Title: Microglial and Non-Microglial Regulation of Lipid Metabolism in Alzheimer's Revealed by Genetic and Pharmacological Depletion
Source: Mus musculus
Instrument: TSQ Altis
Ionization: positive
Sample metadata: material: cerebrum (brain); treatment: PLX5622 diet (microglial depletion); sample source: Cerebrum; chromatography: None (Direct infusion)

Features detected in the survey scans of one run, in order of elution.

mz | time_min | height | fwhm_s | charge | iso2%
894.3 | 9.22 | 3.1e5 | 12 | - | -
917.6 | 9.22 | 3.0e5 | 21 | - | -
923.6 | 9.22 | 2.8e5 | 35 | - | -
363.2 | 9.24 | 4.1e6 | 60 | - | -
883.7 | 9.24 | 3.4e5 | 331 | - | -
876.3 | 9.24 | 3.2e5 | 7 | - | -
959.8 | 9.24 | 3.0e5 | 174 | - | -
903.6 | 9.24 | 2.8e5 | 145 | - | -
823.1 | 9.26 | 4.0e5 | 10 | - | -
691.5 | 9.26 | 3.6e5 | 14 | - | -
988.6 | 9.26 | 3.0e5 | 186 | - | -
922.5 | 9.26 | 2.9e5 | 330 | - | -
447.2 | 9.28 | 4.2e5 | 60 | - | -
892.7 | 9.28 | 3.0e5 | 34 | - | -
935.5 | 9.28 | 3.0e5 | 169 | - | -
689.9 | 9.28 | 2.8e5 | 156 | - | -
364.3 | 9.31 | 1.3e6 | 60 | - | -
730.1 | 9.31 | 4.9e5 | 8 | - | -
824.3 | 9.31 | 4.1e5 | 20 | - | -
603.6 | 9.31 | 3.1e5 | 16 | - | -
945.7 | 9.33 | 5.1e5 | 189 | - | -
967.6 | 9.33 | 3.1e5 | 157 | - | -
932.8 | 9.33 | 3.1e5 | 27 | - | -
953.8 | 9.33 | 3.0e5 | 16 | 1 | -
899.8 | 9.35 | 3.8e5 | 9 | - | -
707.2 | 9.35 | 3.6e5 | 21 | - | -
857.8 | 9.35 | 3.2e5 | 13 | - | -
955.7 | 9.35 | 2.8e5 | 9 | - | -
825.1 | 9.37 | 3.2e5 | 12 | - | -
690.9 | 9.37 | 3.0e5 | 31 | - | -
950.2 | 9.39 | 3.1e5 | 25 | - | -
904.7 | 9.39 | 3.0e5 | 331 | 1 | -
677.2 | 9.41 | 3.1e5 | 12 | - | -
919.6 | 9.44 | 3.0e5 | 38 | - | -
887.1 | 9.44 | 3.0e5 | 40 | - | -
749.0 | 9.46 | 8.5e5 | 26 | - | -
595.2 | 9.46 | 4.2e5 | 179 | - | -
541.0 | 9.46 | 3.5e5 | 29 | - | -
733.3 | 9.46 | 3.3e5 | 13 | - | -
890.5 | 9.46 | 3.1e5 | 40 | - | -
931.9 | 9.46 | 3.0e5 | 169 | - | -
879.9 | 9.46 | 2.9e5 | 51 | - | -
366.2 | 9.48 | 8.1e5 | 60 | - | -
397.2 | 9.48 | 7.9e5 | 60 | - | -
565.3 | 9.48 | 3.0e5 | 203 | - | -
888.0 | 9.48 | 2.9e5 | 12 | - | -
639.2 | 9.48 | 2.9e5 | 158 | - | -
965.3 | 9.48 | 2.8e5 | 16 | - | -
890.0 | 9.48 | 2.8e5 | 30 | - | -
995.6 | 9.48 | 2.8e5 | 22 | - | -
393.2 | 9.50 | 7.5e5 | 60 | - | -
880.5 | 9.50 | 3.7e5 | 314 | - | -
391.2 | 9.50 | 3.6e5 | 60 | - | -
928.6 | 9.50 | 3.0e5 | 12 | - | -
938.6 | 9.50 | 2.8e5 | 166 | - | -
914.1 | 9.52 | 4.2e5 | 8 | - | -
661.6 | 9.52 | 3.5e5 | 33 | - | -
951.5 | 9.52 | 3.4e5 | 53 | - | -
956.4 | 9.52 | 2.9e5 | 7 | - | -
885.9 | 9.52 | 2.8e5 | 13 | - | -
984.0 | 9.52 | 2.8e5 | 9 | - | -
435.2 | 9.54 | 3.5e5 | 60 | - | -
433.2 | 9.54 | 3.4e5 | 60 | - | -
719.6 | 9.54 | 3.4e5 | 25 | - | -
968.6 | 9.54 | 2.8e5 | 42 | - | -
750.0 | 9.57 | 4.9e5 | 12 | - | -
946.0 | 9.57 | 4.9e5 | 22 | - | -
844.9 | 9.57 | 4.5e5 | 8 | - | -
355.2 | 9.57 | 4.5e5 | 60 | - | -
911.9 | 9.57 | 3.2e5 | 20 | - | -
893.7 | 9.57 | 2.9e5 | 22 | - | -
350.2 | 9.59 | 5.4e6 | 60 | 1 | 3
461.2 | 9.59 | 4.4e5 | 60 | 1 | -
727.9 | 9.59 | 4.3e5 | 26 | - | -
651.5 | 9.59 | 4.1e5 | 173 | - | -
367.1 | 9.59 | 3.5e5 | 60 | - | -
976.6 | 9.59 | 2.9e5 | 322 | - | -
365.1 | 9.61 | 2.7e6 | 60 | - | -
425.2 | 9.61 | 8.5e5 | 60 | 1 | -
451.1 | 9.61 | 4.9e5 | 60 | - | -
452.2 | 9.61 | 4.1e5 | 39 | - | -
373.1 | 9.61 | 4.0e5 | 60 | - | -
381.1 | 9.61 | 3.2e5 | 60 | - | -
439.2 | 9.61 | 3.0e5 | 60 | - | -
881.2 | 9.61 | 2.9e5 | 20 | - | -
959.8 | 9.61 | 2.9e5 | 23 | - | -
854.3 | 9.63 | 6.3e5 | 13 | - | -
378.2 | 9.63 | 3.5e5 | 60 | - | -
459.2 | 9.63 | 3.4e5 | 60 | - | -
885.6 | 9.65 | 3.8e5 | 345 | - | -
478.2 | 9.65 | 3.6e5 | 60 | - | -
852.3 | 9.65 | 3.5e5 | 9 | - | -
947.9 | 9.65 | 3.0e5 | 171 | - | -
574.9 | 9.65 | 3.0e5 | 27 | - | -
536.3 | 9.65 | 3.0e5 | 51 | - | -
823.4 | 9.67 | 5.8e5 | 13 | - | -
718.1 | 9.67 | 3.5e5 | 48 | - | -
914.0 | 9.70 | 5.3e5 | 17 | 1 | -
825.7 | 9.70 | 3.8e5 | 12 | - | -
827.2 | 9.70 | 3.5e5 | 9 | - | -
717.2 | 9.70 | 3.4e5 | 31 | - | -
910.7 | 9.70 | 3.4e5 | 352 | - | -
551.2 | 9.70 | 3.2e5 | 53 | - | -
669.2 | 9.70 | 2.9e5 | 8 | - | -
882.5 | 9.72 | 4.9e5 | 13 | - | -
716.5 | 9.72 | 3.9e5 | 178 | - | -
419.2 | 9.72 | 3.2e5 | 59 | - | -
960.7 | 9.72 | 2.9e5 | 176 | - | -
453.2 | 9.74 | 5.7e5 | 60 | - | -
651.7 | 9.74 | 4.0e5 | 13 | - | -
936.7 | 9.74 | 3.1e5 | 44 | - | -
651.2 | 9.76 | 2.9e5 | 9 | - | -
688.7 | 9.76 | 2.9e5 | 22 | - | -
952.8 | 9.76 | 2.8e5 | 13 | - | -
749.3 | 9.78 | 9.0e5 | 173 | - | -
929.7 | 9.78 | 3.6e5 | 189 | - | -
917.7 | 9.78 | 3.1e5 | 167 | - | -
601.3 | 9.80 | 6.7e5 | 147 | - | -
379.2 | 9.80 | 6.2e5 | 60 | - | -
624.8 | 9.80 | 3.5e5 | 146 | - | -
831.0 | 9.80 | 3.2e5 | 10 | - | -
751.6 | 9.83 | 6.4e5 | 16 | - | -
938.3 | 9.83 | 2.9e5 | 16 | - | -
983.0 | 9.83 | 2.8e5 | 148 | - | -
748.7 | 9.85 | 8.9e5 | 12 | - | -
898.0 | 9.85 | 3.9e5 | 30 | - | -
927.8 | 9.85 | 3.3e5 | 178 | - | -
970.4 | 9.85 | 3.2e5 | 8 | 1 | -
870.1 | 9.85 | 3.1e5 | 26 | - | -
990.7 | 9.85 | 3.1e5 | 161 | - | -
467.2 | 9.85 | 3.0e5 | 60 | - | -
721.2 | 9.85 | 3.0e5 | 145 | - | -
477.2 | 9.87 | 3.6e5 | 60 | - | -
942.7 | 9.87 | 3.2e5 | 182 | - | -
972.7 | 9.87 | 2.8e5 | 149 | - | -
690.5 | 9.89 | 3.4e5 | 179 | - | -
403.2 | 9.89 | 3.0e5 | 60 | - | -
730.5 | 9.91 | 7.0e5 | 155 | - | -
823.0 | 9.91 | 5.1e5 | 134 | - | -
359.1 | 9.91 | 4.0e5 | 60 | - | -
411.2 | 9.91 | 3.6e5 | 60 | - | -
717.3 | 9.91 | 3.5e5 | 132 | - | -
463.2 | 9.91 | 3.4e5 | 60 | - | -
895.6 | 9.91 | 3.0e5 | 171 | - | -
956.7 | 9.91 | 2.9e5 | 162 | - | -
471.2 | 9.91 | 2.8e5 | 56 | - | -
377.2 | 9.93 | 1.6e6 | 60 | - | -
747.2 | 9.93 | 1.2e6 | 129 | - | -
826.3 | 9.93 | 4.7e5 | 10 | 1 | -
465.2 | 9.93 | 4.4e5 | 60 | - | -
409.2 | 9.93 | 4.2e5 | 60 | - | -
749.9 | 9.93 | 4.1e5 | 9 | - | -
375.1 | 9.93 | 3.6e5 | 60 | - | -
566.4 | 9.93 | 3.2e5 | 184 | - | -
916.8 | 9.93 | 2.9e5 | 197 | - | -
405.2 | 9.96 | 4.4e5 | 60 | - | -
901.6 | 9.96 | 3.3e5 | 174 | - | -
865.8 | 9.96 | 3.1e5 | 129 | - | -
941.0 | 9.96 | 3.0e5 | 132 | - | -
990.1 | 9.96 | 2.9e5 | 129 | - | -
887.7 | 9.96 | 2.9e5 | 136 | - | -
745.6 | 9.98 | 4.6e5 | 145 | - | -
866.6 | 9.98 | 3.6e5 | 339 | - | -
579.3 | 10.00 | 6.3e5 | 162 | - | -
828.3 | 10.00 | 5.6e5 | 128 | - | -
751.2 | 10.00 | 4.1e5 | 127 | - | -
479.3 | 10.00 | 3.8e5 | 60 | - | -
596.0 | 10.00 | 2.8e5 | 152 | - | -
603.1 | 10.02 | 3.6e5 | 132 | - | -
687.4 | 12.03 | 3.7e5 | 149 | - | -
938.9 | 12.03 | 3.1e5 | 150 | - | -
870.5 | 12.04 | 4.8e5 | 148 | - | -
535.7 | 12.04 | 4.1e5 | 132 | - | -
719.6 | 12.04 | 3.4e5 | 141 | - | -
601.7 | 12.04 | 3.3e5 | 143 | - | -
997.7 | 12.04 | 3.2e5 | 153 | - | -
995.7 | 12.04 | 2.8e5 | 133 | 1 | -
718.6 | 12.06 | 3.7e5 | 308 | - | -
878.5 | 12.06 | 3.6e5 | 159 | - | -
884.8 | 12.08 | 3.8e5 | 132 | - | -
624.5 | 12.08 | 3.8e5 | 335 | - | -
721.5 | 12.08 | 3.6e5 | 206 | - | -
906.7 | 12.08 | 3.1e5 | 173 | - | -
936.7 | 12.08 | 2.9e5 | 34 | - | -
914.1 | 12.09 | 5.8e5 | 7 | - | -
690.0 | 12.09 | 2.9e5 | 8 | - | -
926.8 | 12.11 | 4.1e5 | 5 | - | -
891.5 | 12.11 | 3.3e5 | 154 | - | -
874.2 | 12.11 | 3.3e5 | 141 | - | -
552.9 | 12.11 | 2.9e5 | 18 | - | -
731.9 | 12.13 | 3.4e5 | 7 | - | -
599.3 | 12.14 | 4.9e5 | 7 | - | -
717.2 | 12.14 | 3.2e5 | 14 | - | -
964.4 | 12.14 | 2.8e5 | 145 | - | -
777.2 | 12.16 | 6.5e5 | 5 | - | -
530.5 | 12.16 | 3.6e5 | 13 | - | -
575.4 | 12.16 | 3.4e5 | 207 | 1 | -
895.2 | 12.18 | 3.8e5 | 25 | - | -
988.6 | 12.18 | 3.0e5 | 168 | - | -
750.8 | 12.19 | 4.9e5 | 14 | - | -
